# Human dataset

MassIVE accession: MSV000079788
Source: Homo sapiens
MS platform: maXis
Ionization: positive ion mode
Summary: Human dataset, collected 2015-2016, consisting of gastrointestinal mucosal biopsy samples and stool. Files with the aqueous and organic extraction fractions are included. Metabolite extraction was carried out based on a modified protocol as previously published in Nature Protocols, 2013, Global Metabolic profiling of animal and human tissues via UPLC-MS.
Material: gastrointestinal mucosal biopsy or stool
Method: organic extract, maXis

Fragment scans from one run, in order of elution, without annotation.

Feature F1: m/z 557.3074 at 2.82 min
m/z = 101.0735 110.0728 120.0814 129.1043 130.0862 147.1124 159.0677 161.0706 185.1680 197.1280 201.1249 213.1610 228.1733 229.1272 251.1527 258.1414 279.1240 337.1328 337.1603 344.1999 345.1758 366.1835
INTENSITY = 137 235 999 290 164 129 284 132 231 191 209 129 138 163 215 129 215 450 144 131 167 144

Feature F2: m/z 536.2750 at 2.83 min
m/z = 104.0523 120.0790 130.0643 130.0833 132.0793 147.1106 171.1103 181.0953 199.1045 206.0962 207.1046 217.1338 230.1479 233.1617 248.1573 251.1177 252.1194 279.1118 282.1419 330.1779 349.2033 446.2557
INTENSITY = 253 734 134 151 132 176 169 136 180 758 133 132 168 183 430 999 233 273 193 159 169 600

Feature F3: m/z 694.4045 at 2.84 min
m/z = 129.1012 132.0995 136.0748 185.1625 199.1050 199.1410 213.1568 214.1592 227.0999 230.1477 231.1671 326.1731 326.2406 329.1519 390.1574 416.7024 430.2405 443.2526 452.2441 531.7869 532.2854 588.8266
INTENSITY = 387 107 151 806 279 131 999 266 351 149 151 119 139 219 138 174 131 124 160 356 152 118

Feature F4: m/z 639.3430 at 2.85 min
m/z = 120.0788 124.1097 129.1001 147.1119 155.1129 158.0935 159.0616 169.1317 175.1148 185.0897 187.1073 215.1375 217.1339 227.1730 245.1284 251.1170 284.1400 326.2335 337.1526 369.2118 432.1703 479.7264
INTENSITY = 967 322 466 369 316 337 322 952 437 568 351 363 999 636 879 463 313 469 328 349 445 308

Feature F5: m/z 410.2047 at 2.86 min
m/z = 103.0529 104.0515 105.0686 120.0796 121.0821 130.0632 132.0788 158.0937 177.0984 203.1152 206.0969 207.0975 208.0915 251.1174 252.1202 253.1163 279.1120 279.1664 280.1685
INTENSITY = 79 216 88 999 74 196 179 198 51 49 706 105 43 862 122 51 68 185 41

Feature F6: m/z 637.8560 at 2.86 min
m/z = 136.0724 171.1465 175.1148 185.1632 199.1408 199.1767 200.1800 213.1567 227.1720 228.1745 235.1392 256.1394 261.1181 263.1354 284.1356 286.1464 326.2381 344.1750 376.2187 387.1948 404.2204 425.3030
INTENSITY = 276 183 195 92 171 930 152 108 999 97 107 115 88 89 123 78 358 169 90 97 111 77

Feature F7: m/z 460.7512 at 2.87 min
m/z = 110.0699 119.0575 120.0791 129.1010 136.0742 141.0990 156.1013 184.0948 187.0813 187.1429 197.1273 199.1789 201.1193 205.0954 207.1190 241.0633 242.1808 245.1275 246.1805 270.1783 283.1729 375.2116
INTENSITY = 259 128 394 973 253 155 245 142 132 130 136 254 999 141 131 320 133 146 151 132 130 196

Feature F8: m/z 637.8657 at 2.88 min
m/z = 110.0716 125.0718 136.0755 159.0891 171.1484 175.1193 199.1454 199.1797 200.1830 213.1584 227.1753 228.1770 256.1424 284.1377 286.1477 303.1739 325.1580 326.2418 344.1819 344.6785 387.1931 590.2977
INTENSITY = 96 107 315 97 165 156 150 999 237 276 929 183 208 117 108 118 99 340 105 110 137 110

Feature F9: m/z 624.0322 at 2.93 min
m/z = 477.9872 540.0041 558.0161 622.0288
INTENSITY = 53 140 47 999

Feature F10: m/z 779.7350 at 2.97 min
m/z = 129.1012 132.1028 159.0766 183.1116 183.1474 201.1212 203.1364 204.1422 212.1007 238.1155 283.1391 290.1671 325.1860 330.1333 352.1598 397.2142 414.2367 465.2420 598.3563 637.2914 761.3857 761.8735
INTENSITY = 609 442 534 432 239 270 603 278 999 257 430 272 247 222 231 235 517 353 295 218 446 243

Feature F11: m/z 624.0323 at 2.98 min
m/z = 477.9873 540.0047 558.0143 622.0284
INTENSITY = 44 124 41 999

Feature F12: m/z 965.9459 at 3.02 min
m/z = 183.0850 201.0941 244.1289 296.1531 313.1398 314.1582 325.1357 342.1241 357.1948 385.1855 453.1790 470.2631 495.2188 513.2269 570.2397 623.2558 627.2513 708.2991 726.3049 839.3713 840.3728 965.9421
INTENSITY = 141 400 999 509 252 297 137 155 317 366 165 134 174 199 170 179 183 146 270 220 145 210
